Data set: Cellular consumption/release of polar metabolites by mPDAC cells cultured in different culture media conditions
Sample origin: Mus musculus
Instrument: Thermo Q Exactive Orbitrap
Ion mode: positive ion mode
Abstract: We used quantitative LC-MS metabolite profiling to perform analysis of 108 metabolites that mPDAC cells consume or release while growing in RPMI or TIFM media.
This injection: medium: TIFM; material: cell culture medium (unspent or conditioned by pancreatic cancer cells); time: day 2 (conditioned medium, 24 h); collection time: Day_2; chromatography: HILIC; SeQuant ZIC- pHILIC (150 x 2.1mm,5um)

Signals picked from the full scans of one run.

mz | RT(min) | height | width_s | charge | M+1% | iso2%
309.135 | 2.89 | 7.4e6 | 16 | - | - | -
104.071 | 3.03 | 6.0e6 | 24 | - | - | -
129.076 | 3.13 | 6.4e6 | 7 | - | - | -
83.061 | 3.19 | 1.3e6 | 15 | - | - | -
124.059 | 3.21 | 1.3e6 | 11 | - | - | -
129.076 | 3.23 | 9.5e6 | 6 | - | - | -
129.076 | 3.31 | 1.0e7 | 5 | - | - | -
129.076 | 3.49 | 6.6e7 | 6 | - | - | -
202.181 | 3.49 | 7.3e6 | 8 | 1 | 12 | -
309.135 | 3.51 | 2.6e7 | 7 | - | - | -
239.140 | 3.51 | 5.3e6 | 12 | 1 | 13 | -
124.087 | 3.51 | 5.0e6 | 6 | 1 | 6 | -
308.131 | 3.51 | 2.5e6 | 7 | - | - | -
208.064 | 3.51 | 2.3e6 | 6 | - | - | -
190.128 | 3.51 | 1.5e6 | 6 | - | - | -
256.166 | 3.51 | 1.4e6 | 12 | 1 | 14 | -
123.056 | 3.53 | 6.7e8 | 6 | 1 | 7 | -
129.076 | 3.53 | 2.3e8 | 5 | - | - | -
163.118 | 3.53 | 1.3e7 | 5 | 1 | 1 | -
128.072 | 3.53 | 8.3e6 | 6 | - | - | -
131.091 | 3.53 | 5.4e6 | 6 | - | - | -
164.082 | 3.53 | 4.9e6 | 7 | 1 | 9 | -
124.053 | 3.53 | 4.5e6 | 6 | - | - | -
149.102 | 3.53 | 2.5e6 | 6 | - | - | -
170.102 | 3.53 | 1.7e6 | 7 | - | - | -
130.073 | 3.53 | 1.5e6 | 6 | - | - | -
113.071 | 3.53 | 1.4e6 | 6 | - | - | -
311.130 | 3.53 | 1.3e6 | 7 | - | - | -
188.121 | 3.53 | 1.0e6 | 6 | - | - | -
171.150 | 3.55 | 4.0e6 | 12 | 1 | 12 | -
125.071 | 3.55 | 1.0e6 | 7 | - | - | -
123.059 | 3.57 | 5.8e6 | 7 | - | - | -
123.061 | 3.57 | 3.1e6 | 7 | - | - | -
81.045 | 3.57 | 1.6e6 | 311 | - | - | -
196.071 | 3.61 | 2.4e6 | 10 | - | - | -
144.983 | 3.65 | 8.4e6 | 13 | 1 | 4 | 40
250.094 | 3.67 | 1.7e6 | 12 | 1 | 10 | -
175.109 | 3.69 | 1.4e6 | 11 | - | - | -
166.072 | 3.77 | 1.0e6 | 12 | - | - | -
176.038 | 3.93 | 1.0e6 | 15 | 1 | 6 | 5
170.082 | 4.08 | 2.5e6 | 12 | 1 | 7 | -
150.113 | 4.10 | 3.3e6 | 10 | 1 | 6 | -
139.051 | 4.16 | 2.3e6 | 13 | 1 | 5 | -
232.155 | 4.22 | 1.0e6 | 16 | 1 | 12 | -
104.071 | 4.32 | 7.3e6 | 6 | 1 | 4 | -
104.071 | 4.36 | 7.8e6 | 8 | - | - | -
234.078 | 4.36 | 1.6e6 | 11 | 1 | 7 | 5
146.064 | 4.52 | 1.3e6 | 16 | - | - | -
283.124 | 4.54 | 2.3e7 | 16 | 1 | 0 | 1
282.120 | 4.54 | 1.7e6 | 16 | - | - | -
104.071 | 4.60 | 6.0e6 | 22 | - | - | -
115.087 | 4.82 | 2.3e6 | 13 | 1 | 6 | -
120.104 | 4.82 | 1.5e6 | 13 | - | - | -
325.129 | 4.85 | 2.2e6 | 17 | - | - | -
141.079 | 4.87 | 2.0e7 | 16 | - | - | -
181.109 | 4.99 | 1.0e6 | 13 | - | - | -
114.071 | 5.11 | 3.1e6 | 12 | - | - | -
136.049 | 5.13 | 1.6e6 | 15 | - | - | -
114.067 | 5.15 | 4.2e8 | 15 | 1 | 4 | -
227.126 | 5.15 | 7.5e7 | 11 | 1 | 8 | -
115.064 | 5.15 | 4.3e6 | 15 | 1 | 7 | 4
233.163 | 5.15 | 1.9e6 | 12 | 1 | 7 | -
88.076 | 5.15 | 1.7e6 | 31 | 1 | 6 | -
86.072 | 5.15 | 1.2e6 | 8 | - | - | -
117.085 | 5.17 | 8.4e7 | 14 | 1 | 3 | -
230.145 | 5.17 | 2.3e7 | 11 | 1 | 9 | -
149.102 | 5.17 | 1.6e6 | 14 | - | - | -
228.123 | 5.17 | 1.5e6 | 11 | - | - | -
333.178 | 5.17 | 1.2e6 | 16 | 1 | 19 | -
220.119 | 5.19 | 2.2e7 | 20 | 1 | 9 | -
115.070 | 5.19 | 1.8e7 | 15 | 1 | 2 | 1
229.149 | 5.19 | 3.3e6 | 20 | - | - | -
114.063 | 5.19 | 3.2e6 | 13 | - | - | -
114.078 | 5.19 | 1.3e6 | 7 | - | - | -
114.054 | 5.19 | 1.1e6 | 6 | - | - | -
114.074 | 5.20 | 9.8e5 | 12 | - | - | -
114.071 | 5.22 | 2.7e6 | 10 | - | - | -
114.072 | 5.22 | 1.0e6 | 8 | - | - | -
166.079 | 5.42 | 1.6e6 | 12 | - | - | -
166.087 | 5.46 | 1.9e8 | 16 | 1 | 10 | -
120.081 | 5.46 | 1.6e7 | 16 | 1 | 8 | -
212.096 | 5.48 | 2.3e7 | 19 | 1 | 6 | 4
207.113 | 5.48 | 3.3e6 | 16 | 1 | 12 | -
175.117 | 5.48 | 2.4e6 | 16 | - | - | -
404.219 | 5.48 | 1.1e6 | 16 | 1 | 23 | -
194.085 | 5.50 | 1.2e6 | 18 | 1 | 10 | -
182.103 | 5.58 | 1.7e6 | 36 | 1 | 9 | -
104.071 | 5.66 | 8.2e6 | 47 | - | - | -
144.066 | 5.70 | 1.9e6 | 18 | - | - | -
302.126 | 5.72 | 4.1e6 | 14 | 1 | 16 | -
150.086 | 5.74 | 2.3e6 | 17 | - | - | -
137.030 | 5.80 | 2.0e6 | 14 | 1 | 11 | -
345.088 | 5.80 | 1.7e6 | 27 | 1 | 27 | -
137.061 | 5.80 | 1.4e6 | 6 | - | - | -
200.055 | 5.82 | 4.0e6 | 21 | 1 | 8 | -
240.110 | 5.84 | 9.8e6 | 20 | 1 | 11 | -
228.098 | 5.84 | 2.7e6 | 18 | 1 | 17 | -
159.028 | 5.86 | 2.7e7 | 20 | 1 | 6 | -
273.085 | 5.88 | 2.0e7 | 13 | 1 | 12 | -
295.067 | 5.88 | 1.0e7 | 14 | 1 | 13 | -
138.043 | 5.88 | 8.7e6 | 18 | 1 | 5 | -
175.002 | 5.88 | 2.3e6 | 21 | - | - | -
364.137 | 5.88 | 2.1e6 | 14 | - | - | -
137.046 | 5.90 | 6.8e8 | 18 | 1 | 6 | -
142.063 | 5.90 | 2.6e7 | 11 | - | - | -
154.073 | 5.90 | 9.2e6 | 15 | 1 | 5 | -
112.051 | 5.90 | 1.0e6 | 18 | - | - | -
130.160 | 5.92 | 4.5e6 | 25 | 1 | 11 | -
278.102 | 5.92 | 1.7e6 | 12 | - | - | -
137.042 | 5.94 | 4.8e6 | 18 | - | - | -
178.073 | 5.94 | 4.4e6 | 19 | 1 | 9 | -
250.105 | 5.94 | 3.4e6 | 17 | 1 | 7 | -
137.039 | 5.94 | 2.1e6 | 14 | - | - | -
137.062 | 5.96 | 2.1e6 | 10 | - | - | -
137.055 | 5.96 | 1.2e6 | 18 | - | - | -
137.033 | 5.96 | 1.1e6 | 14 | - | - | -
172.134 | 6.00 | 1.4e6 | 244 | - | - | -
132.097 | 6.04 | 1.1e6 | 6 | - | - | -
268.141 | 6.08 | 5.8e7 | 14 | 1 | 11 | -
273.158 | 6.08 | 2.1e6 | 13 | 1 | 23 | -
212.096 | 6.14 | 2.5e7 | 18 | - | - | -
86.097 | 6.14 | 1.4e7 | 7 | 1 | 4 | -
219.126 | 6.14 | 2.5e6 | 13 | - | - | -
194.085 | 6.14 | 1.6e6 | 20 | 1 | 12 | -
132.102 | 6.16 | 4.0e8 | 15 | 1 | 0 | -
133.106 | 6.16 | 2.8e7 | 14 | 1 | 2 | -
173.129 | 6.16 | 6.4e6 | 15 | 1 | 10 | -
138.122 | 6.16 | 2.6e6 | 14 | - | - | -
209.093 | 6.16 | 2.4e6 | 16 | 1 | 12 | -
370.234 | 6.18 | 1.7e6 | 14 | 1 | 20 | -
214.092 | 6.18 | 1.3e6 | 18 | - | - | -
86.097 | 6.20 | 1.3e7 | 7 | 1 | 5 | -
132.097 | 6.20 | 3.4e6 | 11 | - | - | -
213.099 | 6.20 | 1.8e6 | 16 | 1 | 13 | -
132.109 | 6.20 | 1.6e6 | 11 | - | - | -
204.149 | 6.37 | 1.3e6 | 9 | - | - | -
85.029 | 6.41 | 1.9e6 | 12 | 1 | 11 | -
204.124 | 6.43 | 6.2e8 | 17 | 1 | 10 | 1
116.064 | 6.43 | 1.2e6 | 7 | - | - | -
205.122 | 6.45 | 1.8e6 | 17 | - | - | -
167.093 | 6.47 | 1.0e7 | 14 | - | - | -
204.134 | 6.47 | 4.8e6 | 15 | - | - | -
204.116 | 6.47 | 3.3e6 | 17 | - | - | -
204.111 | 6.47 | 1.8e6 | 17 | - | - | -
162.077 | 6.49 | 2.3e6 | 15 | - | - | -
116.064 | 6.51 | 1.1e6 | 6 | - | - | -
218.114 | 6.53 | 3.3e6 | 14 | 1 | 14 | -
185.165 | 6.53 | 1.4e6 | 24 | - | - | -
204.096 | 6.53 | 1.0e6 | 14 | - | - | -
132.108 | 6.55 | 1.8e6 | 14 | - | - | -
118.081 | 6.59 | 8.1e6 | 11 | - | - | -
168.097 | 6.59 | 3.3e6 | 15 | - | - | -
118.073 | 6.59 | 2.2e6 | 19 | - | - | -
132.097 | 6.59 | 1.8e6 | 20 | - | - | -
118.069 | 6.59 | 1.4e6 | 15 | - | - | -
138.123 | 6.61 | 2.9e6 | 18 | - | - | -
119.090 | 6.63 | 9.1e7 | 7 | 1 | 2 | -
118.098 | 6.63 | 4.0e6 | 13 | - | - | -
118.105 | 6.63 | 2.7e6 | 11 | - | - | -
404.172 | 6.65 | 1.5e6 | 12 | - | - | -
159.502 | 6.65 | 1.1e6 | 15 | - | - | -
118.087 | 6.67 | 1.8e9 | 14 | 1 | 0 | -
119.090 | 6.67 | 9.7e7 | 5 | 1 | 2 | -
235.166 | 6.67 | 1.5e7 | 9 | 1 | 11 | -
273.077 | 6.69 | 1.0e7 | 18 | 1 | 12 | -
400.184 | 6.69 | 2.8e6 | 13 | 1 | 20 | -
83.061 | 6.69 | 2.2e6 | 228 | - | - | -
176.140 | 6.69 | 1.8e6 | 14 | - | - | -
159.500 | 6.69 | 1.3e6 | 8 | - | - | -
132.097 | 6.69 | 1.1e6 | 14 | - | - | -
269.089 | 6.71 | 1.8e7 | 18 | 1 | 10 | 1
118.082 | 6.71 | 1.2e7 | 8 | - | - | -
295.059 | 6.71 | 2.5e6 | 17 | - | - | -
118.067 | 6.71 | 2.0e6 | 8 | - | - | -
119.090 | 6.73 | 8.7e7 | 7 | - | - | -
141.034 | 6.73 | 8.2e6 | 19 | 1 | 7 | -
118.092 | 6.73 | 6.7e6 | 12 | - | - | -
291.071 | 6.73 | 4.3e6 | 18 | 1 | 14 | -
118.094 | 6.73 | 3.0e6 | 13 | - | - | -
118.093 | 6.75 | 3.8e6 | 15 | - | - | -
118.054 | 6.75 | 1.0e6 | 11 | - | - | -
678.291 | 6.77 | 1.0e6 | 10 | - | - | -
104.071 | 6.79 | 1.0e7 | 45 | - | - | -
332.097 | 6.81 | 1.1e6 | 13 | - | - | -
104.053 | 6.87 | 1.4e6 | 12 | - | - | -
150.059 | 6.89 | 1.6e8 | 18 | 1 | 5 | 5
133.032 | 6.89 | 2.0e7 | 15 | 1 | 5 | 4
155.076 | 6.89 | 2.5e6 | 18 | - | - | -
338.343 | 6.93 | 1.6e6 | 80 | - | - | -
150.052 | 6.93 | 1.0e6 | 13 | - | - | -
205.098 | 6.97 | 3.1e7 | 18 | 1 | 11 | -
186.088 | 6.97 | 2.3e7 | 21 | 1 | 7 | -
188.071 | 6.99 | 2.0e7 | 18 | 1 | 10 | 1
104.071 | 7.09 | 1.1e7 | 18 | - | - | -
112.051 | 7.09 | 1.6e6 | 5 | - | - | -
112.051 | 7.16 | 3.8e6 | 5 | - | - | -
104.071 | 7.18 | 1.1e7 | 8 | - | - | -
244.094 | 7.20 | 3.6e7 | 14 | 1 | 9 | 1
130.050 | 7.20 | 6.0e6 | 18 | 1 | 5 | -
135.067 | 7.22 | 2.6e6 | 21 | - | - | -
487.180 | 7.22 | 1.8e6 | 12 | 1 | 20 | 4
112.051 | 7.24 | 4.2e6 | 8 | 1 | 6 | -
165.097 | 7.32 | 1.2e7 | 13 | - | - | -
147.086 | 7.32 | 4.5e6 | 13 | - | - | -
189.088 | 7.38 | 6.7e6 | 10 | 1 | 7 | -
211.070 | 7.38 | 3.0e6 | 10 | 1 | 8 | -
130.087 | 7.44 | 2.3e6 | 4 | - | - | -
139.051 | 7.46 | 3.7e7 | 10 | 1 | 6 | -
190.108 | 7.46 | 5.5e6 | 87 | - | - | -
152.057 | 7.46 | 1.9e6 | 16 | 1 | 5 | -
157.074 | 7.46 | 9.7e5 | 16 | - | - | -
104.071 | 7.48 | 1.2e7 | 5 | - | - | -
104.071 | 7.52 | 1.2e7 | 22 | - | - | -
163.081 | 7.54 | 2.4e6 | 11 | - | - | -
261.091 | 7.58 | 9.9e5 | 13 | 1 | 13 | 5
265.159 | 7.60 | 6.3e6 | 12 | - | - | -
72.081 | 7.60 | 4.0e6 | 5 | - | - | -
263.153 | 7.60 | 1.1e6 | 12 | - | - | -
130.087 | 7.64 | 4.5e7 | 11 | 1 | 5 | -
136.107 | 7.66 | 1.6e6 | 13 | - | - | -
72.081 | 7.68 | 7.5e6 | 6 | 1 | 4 | -
171.113 | 7.68 | 7.1e6 | 161 | - | - | -
118.087 | 7.70 | 1.4e8 | 13 | 1 | 0 | -
119.090 | 7.70 | 7.9e6 | 13 | 1 | 2 | -
123.103 | 7.70 | 4.7e6 | 13 | - | - | -
159.113 | 7.70 | 2.6e6 | 13 | 1 | 8 | -
251.119 | 7.72 | 4.9e6 | 11 | - | - | -
246.109 | 7.86 | 7.4e6 | 14 | 1 | 9 | -
70.065 | 7.86 | 1.7e6 | 4 | - | - | -
70.065 | 7.92 | 8.5e6 | 5 | - | - | -
116.081 | 7.94 | 1.0e6 | 14 | - | - | -
183.116 | 7.96 | 9.4e6 | 13 | - | - | -
116.067 | 7.98 | 4.1e6 | 13 | - | - | -
121.083 | 7.98 | 2.0e6 | 12 | - | - | -
116.058 | 7.98 | 2.0e6 | 10 | - | - | -
162.114 | 8.00 | 1.9e6 | 13 | - | - | -
116.071 | 8.02 | 6.2e8 | 14 | 1 | 0 | -
121.088 | 8.02 | 2.9e8 | 14 | 1 | 0 | -
117.074 | 8.02 | 3.5e7 | 14 | 1 | 2 | 1
70.065 | 8.02 | 1.3e7 | 9 | 1 | 4 | -
231.135 | 8.02 | 5.3e6 | 9 | 1 | 12 | -
74.079 | 8.02 | 4.9e6 | 14 | - | - | -
157.098 | 8.02 | 4.1e6 | 15 | 1 | 10 | -
120.084 | 8.04 | 8.6e6 | 13 | - | - | -
236.151 | 8.04 | 4.3e6 | 9 | 1 | 8 | -
117.068 | 8.06 | 1.9e6 | 13 | 1 | 7 | -
116.065 | 8.06 | 1.8e6 | 11 | - | - | -
327.159 | 8.06 | 1.4e6 | 13 | - | - | -
122.081 | 8.08 | 6.8e6 | 18 | 1 | 5 | -
116.078 | 8.08 | 1.1e6 | 8 | - | - | -
189.124 | 8.12 | 5.2e6 | 13 | 1 | 9 | -
438.228 | 8.12 | 1.5e6 | 9 | - | - | -
70.065 | 8.14 | 4.7e6 | 8 | - | - | -
197.151 | 8.14 | 1.3e6 | 13 | - | - | -
345.146 | 8.16 | 2.3e7 | 12 | 1 | 1 | 2
510.218 | 8.16 | 2.4e6 | 9 | - | - | -
158.093 | 8.16 | 1.9e6 | 14 | - | - | -
340.191 | 8.18 | 9.0e6 | 12 | 1 | 1 | 3
344.151 | 8.18 | 4.7e6 | 12 | - | - | -
323.164 | 8.18 | 2.7e6 | 12 | - | - | -
339.195 | 8.18 | 1.8e6 | 12 | - | - | -
194.085 | 8.18 | 1.5e6 | 30 | - | - | -
175.120 | 8.18 | 1.3e6 | 14 | - | - | -
509.222 | 8.18 | 1.1e6 | 9 | - | - | -
361.120 | 8.18 | 1.0e6 | 11 | - | - | -
504.239 | 8.18 | 1.0e6 | 9 | 1 | 14 | -
104.071 | 8.20 | 1.6e7 | 15 | - | - | -
105.043 | 8.20 | 3.2e6 | 15 | - | - | -
155.093 | 8.20 | 1.5e6 | 18 | - | - | -
182.082 | 8.22 | 4.0e7 | 14 | 1 | 8 | 1
180.075 | 8.22 | 3.7e7 | 14 | - | - | -
234.078 | 8.22 | 4.0e6 | 19 | 1 | 7 | -
165.055 | 8.22 | 4.0e6 | 14 | 1 | 10 | -
136.076 | 8.22 | 4.0e6 | 14 | - | - | -
179.072 | 8.22 | 1.1e6 | 14 | - | - | -
191.112 | 8.22 | 1.0e6 | 18 | - | - | -
212.096 | 8.24 | 3.3e7 | 52 | 1 | 7 | 4
221.102 | 8.24 | 2.2e6 | 14 | - | - | -
284.049 | 8.26 | 2.2e6 | 21 | - | - | -
279.094 | 8.26 | 1.8e6 | 19 | - | - | -
194.118 | 8.38 | 1.4e6 | 166 | - | - | -
104.071 | 8.41 | 1.7e7 | 8 | - | - | -
162.093 | 8.43 | 1.7e6 | 10 | - | - | -
162.113 | 8.47 | 1.1e9 | 12 | 1 | 7 | -
163.110 | 8.49 | 3.3e6 | 13 | - | - | -
81.045 | 8.49 | 1.2e6 | 113 | - | - | -
162.124 | 8.51 | 1.7e6 | 12 | - | - | -
144.102 | 8.57 | 6.9e6 | 13 | 1 | 8 | -
385.130 | 8.61 | 1.4e6 | 13 | 1 | 22 | -
104.071 | 8.63 | 1.9e7 | 13 | - | - | -
399.177 | 8.63 | 1.1e6 | 13 | - | - | -
171.071 | 8.67 | 2.0e7 | 12 | - | - | -
166.054 | 8.69 | 9.5e6 | 13 | 1 | 5 | 5
108.084 | 8.71 | 1.3e6 | 13 | - | - | -
246.109 | 8.75 | 1.9e7 | 14 | 1 | 9 | 1
106.087 | 8.77 | 1.7e6 | 19 | 1 | 5 | -
204.099 | 8.79 | 4.4e6 | 14 | 1 | 7 | 2
235.121 | 8.81 | 1.7e6 | 12 | - | - | -
168.077 | 8.85 | 5.1e6 | 10 | 1 | 7 | -
90.055 | 8.95 | 3.3e6 | 5 | - | - | -
88.076 | 8.95 | 1.0e6 | 7 | - | - | -
258.111 | 9.05 | 3.9e6 | 12 | 1 | 9 | -
124.071 | 9.13 | 2.0e6 | 7 | - | - | -
713.068 | 9.13 | 1.5e6 | 14 | 1 | 10 | 78
711.071 | 9.13 | 1.2e6 | 14 | 1 | 10 | -
180.108 | 9.23 | 2.6e6 | 17 | - | - | -
137.083 | 9.25 | 1.6e7 | 9 | - | - | -
148.118 | 9.27 | 2.4e7 | 12 | - | - | -
130.108 | 9.27 | 4.6e6 | 9 | - | - | -
276.197 | 9.27 | 1.0e6 | 15 | - | - | -
104.071 | 9.29 | 8.3e6 | 13 | 1 | 4 | -
102.055 | 9.33 | 3.1e6 | 9 | - | - | -
74.060 | 9.33 | 1.7e6 | 9 | - | - | -
156.077 | 9.35 | 2.3e8 | 9 | 1 | 6 | -
120.066 | 9.35 | 8.4e7 | 9 | 1 | 4 | 24
162.097 | 9.35 | 7.0e7 | 9 | - | - | -
124.079 | 9.35 | 6.2e6 | 9 | - | - | -
161.094 | 9.35 | 2.6e6 | 11 | - | - | -
110.072 | 9.35 | 2.0e6 | 8 | - | - | -
115.088 | 9.35 | 1.5e6 | 8 | - | - | -
124.071 | 9.37 | 6.2e6 | 21 | - | - | -
336.088 | 9.37 | 2.2e6 | 13 | - | - | -
157.074 | 9.37 | 2.1e6 | 9 | - | - | -
83.061 | 9.39 | 2.0e6 | 97 | - | - | -
86.097 | 9.39 | 2.0e6 | 17 | - | - | -
178.059 | 9.39 | 1.7e6 | 11 | - | - | -
132.072 | 9.41 | 2.5e7 | 6 | - | - | -
90.055 | 9.43 | 2.2e7 | 5 | - | - | -
132.099 | 9.45 | 8.4e6 | 11 | - | - | -
294.448 | 9.45 | 1.2e6 | 6 | - | - | -
132.063 | 9.47 | 2.0e7 | 6 | - | - | -
132.090 | 9.47 | 2.0e7 | 11 | - | - | -
266.138 | 9.47 | 7.6e6 | 14 | - | - | -
280.093 | 9.47 | 4.4e6 | 13 | - | - | -
188.456 | 9.47 | 1.6e6 | 5 | - | - | -
258.111 | 9.49 | 2.3e8 | 15 | 1 | 8 | 1
132.072 | 9.49 | 5.9e7 | 7 | - | - | -
72.056 | 9.49 | 5.0e6 | 15 | - | - | -
384.584 | 9.49 | 1.8e6 | 19 | - | - | -
283.111 | 9.49 | 1.4e6 | 9 | - | - | -
89.217 | 9.49 | 1.2e6 | 14 | - | - | -
99.431 | 9.49 | 1.2e6 | 21 | - | - | -
74.221 | 9.49 | 1.1e6 | 20 | - | - | -
362.085 | 9.51 | 6.5e6 | 17 | - | - | -
389.181 | 9.51 | 5.0e6 | 11 | - | - | -
284.107 | 9.51 | 4.6e6 | 12 | - | - | -
865.321 | 9.51 | 2.4e6 | 17 | - | - | -
668.167 | 9.51 | 2.0e6 | 12 | - | - | -
360.175 | 9.51 | 1.8e6 | 20 | - | - | -
115.982 | 9.51 | 1.7e6 | 11 | - | - | -
115.984 | 9.51 | 1.5e6 | 8 | - | - | -
85.205 | 9.51 | 1.5e6 | 11 | - | - | -
119.963 | 9.51 | 1.4e6 | 19 | - | - | -
437.017 | 9.51 | 1.3e6 | 11 | - | - | -
667.157 | 9.51 | 1.3e6 | 8 | - | - | -
115.618 | 9.51 | 1.3e6 | 11 | - | - | -
97.534 | 9.51 | 1.3e6 | 7 | - | - | -
74.218 | 9.51 | 1.2e6 | 15 | - | - | -
104.427 | 9.51 | 1.2e6 | 18 | - | - | -
132.077 | 9.53 | 6.9e9 | 20 | 1 | 0 | -
133.081 | 9.53 | 3.2e8 | 19 | 1 | 1 | -
263.147 | 9.53 | 9.5e7 | 12 | 1 | 9 | -
133.074 | 9.53 | 6.8e7 | 19 | 1 | 4 | -
424.003 | 9.53 | 5.3e6 | 13 | - | - | -
159.508 | 9.53 | 4.7e6 | 21 | - | - | -
662.507 | 9.53 | 2.6e6 | 20 | - | - | -
463.962 | 9.53 | 1.9e6 | 12 | - | - | -
128.709 | 9.53 | 1.9e6 | 19 | - | - | -
586.866 | 9.53 | 1.6e6 | 6 | - | - | -
98.824 | 9.53 | 1.5e6 | 17 | - | - | -
205.905 | 9.53 | 1.5e6 | 15 | - | - | -
184.731 | 9.53 | 1.5e6 | 19 | - | - | -
74.224 | 9.53 | 1.5e6 | 19 | - | - | -
192.273 | 9.53 | 1.4e6 | 20 | - | - | -
92.482 | 9.53 | 1.4e6 | 9 | - | - | -
688.072 | 9.53 | 1.3e6 | 21 | - | - | -
85.184 | 9.53 | 1.2e6 | 7 | - | - | -
74.540 | 9.53 | 1.2e6 | 19 | - | - | -
98.796 | 9.53 | 1.2e6 | 9 | - | - | -
193.571 | 9.53 | 1.1e6 | 15 | - | - | -
159.506 | 9.55 | 4.9e6 | 15 | - | - | -
87.079 | 9.55 | 4.5e6 | 17 | - | - | -
523.466 | 9.55 | 2.4e6 | 15 | - | - | -
216.327 | 9.55 | 2.0e6 | 15 | - | - | -
301.949 | 9.55 | 1.9e6 | 12 | - | - | -
211.764 | 9.55 | 1.7e6 | 12 | - | - | -
256.783 | 9.55 | 1.7e6 | 18 | - | - | -
119.328 | 9.55 | 1.7e6 | 19 | - | - | -
264.963 | 9.55 | 1.5e6 | 19 | - | - | -
245.196 | 9.55 | 1.4e6 | 21 | - | - | -
98.827 | 9.55 | 1.3e6 | 13 | - | - | -
395.818 | 9.55 | 1.3e6 | 11 | - | - | -
103.912 | 9.55 | 1.2e6 | 12 | - | - | -
94.785 | 9.55 | 1.1e6 | 21 | - | - | -
81.563 | 9.55 | 1.1e6 | 13 | - | - | -
88.810 | 9.55 | 1.1e6 | 19 | - | - | -
75.487 | 9.55 | 1.0e6 | 15 | - | - | -
132.093 | 9.57 | 2.1e7 | 8 | - | - | -
132.063 | 9.57 | 2.1e7 | 11 | - | - | -
132.061 | 9.57 | 7.5e6 | 14 | - | - | -
